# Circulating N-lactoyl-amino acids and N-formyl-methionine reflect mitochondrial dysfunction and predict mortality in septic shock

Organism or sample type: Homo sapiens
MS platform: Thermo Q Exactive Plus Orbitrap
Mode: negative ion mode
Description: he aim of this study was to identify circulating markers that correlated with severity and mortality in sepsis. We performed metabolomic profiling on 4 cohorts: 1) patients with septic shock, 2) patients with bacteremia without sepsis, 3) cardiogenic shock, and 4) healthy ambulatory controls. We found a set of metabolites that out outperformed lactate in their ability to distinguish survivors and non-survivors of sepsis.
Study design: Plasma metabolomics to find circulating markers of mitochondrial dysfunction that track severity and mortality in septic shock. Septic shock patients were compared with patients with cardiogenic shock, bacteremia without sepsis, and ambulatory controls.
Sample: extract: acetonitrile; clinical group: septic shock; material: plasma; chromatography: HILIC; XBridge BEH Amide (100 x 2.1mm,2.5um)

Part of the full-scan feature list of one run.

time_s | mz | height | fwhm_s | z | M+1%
415 | 351.022 | 8.1e4 | 36 | - | -
415 | 290.919 | 6.7e4 | 7 | - | -
415 | 102.056 | 5.4e4 | 72 | - | -
416 | 112.052 | 5.1e5 | 144 | - | -
416 | 358.065 | 1.0e5 | 5 | - | -
416 | 190.933 | 8.6e4 | 8 | - | -
416 | 196.976 | 7.9e4 | 6 | - | -
416 | 332.085 | 6.2e4 | 11 | - | -
417 | 155.002 | 1.1e6 | 31 | - | -
417 | 342.000 | 6.6e5 | 18 | 1 | 10
417 | 247.057 | 3.5e5 | 7 | 1 | 8
417 | 229.047 | 1.6e5 | 7 | - | -
417 | 439.033 | 9.6e4 | 26 | - | -
417 | 117.016 | 7.6e4 | 37 | - | -
417 | 455.008 | 7.6e4 | 69 | - | -
417 | 137.036 | 7.5e4 | 35 | - | -
417 | 373.003 | 7.0e4 | 40 | - | -
417 | 141.023 | 7.0e4 | 28 | - | -
417 | 141.012 | 6.5e4 | 21 | - | -
418 | 133.014 | 9.4e5 | 63 | 1 | 5
418 | 122.025 | 1.6e5 | 65 | - | -
418 | 142.996 | 8.7e4 | 84 | - | -
418 | 191.109 | 7.8e4 | 10 | - | -
420 | 292.080 | 1.3e5 | 6 | - | -
421 | 146.046 | 2.7e5 | 126 | - | -
421 | 304.079 | 7.3e4 | 6 | - | -
421 | 126.020 | 6.5e4 | 101 | - | -
422 | 217.120 | 1.2e5 | 6 | - | -
422 | 144.030 | 8.1e4 | 111 | - | -
422 | 286.974 | 7.5e4 | 71 | - | -
422 | 245.126 | 6.0e4 | 6 | - | -
422 | 317.147 | 5.9e4 | 10 | - | -
423 | 296.038 | 1.0e5 | 29 | - | -
423 | 287.052 | 8.6e4 | 100 | - | -
423 | 253.032 | 7.2e4 | 23 | - | -
425 | 165.040 | 8.6e5 | 108 | 1 | 6
425 | 118.942 | 1.4e5 | 73 | - | -
425 | 174.041 | 1.2e5 | 166 | - | -
425 | 260.999 | 1.0e5 | 20 | - | -
425 | 247.051 | 8.1e4 | 50 | - | -
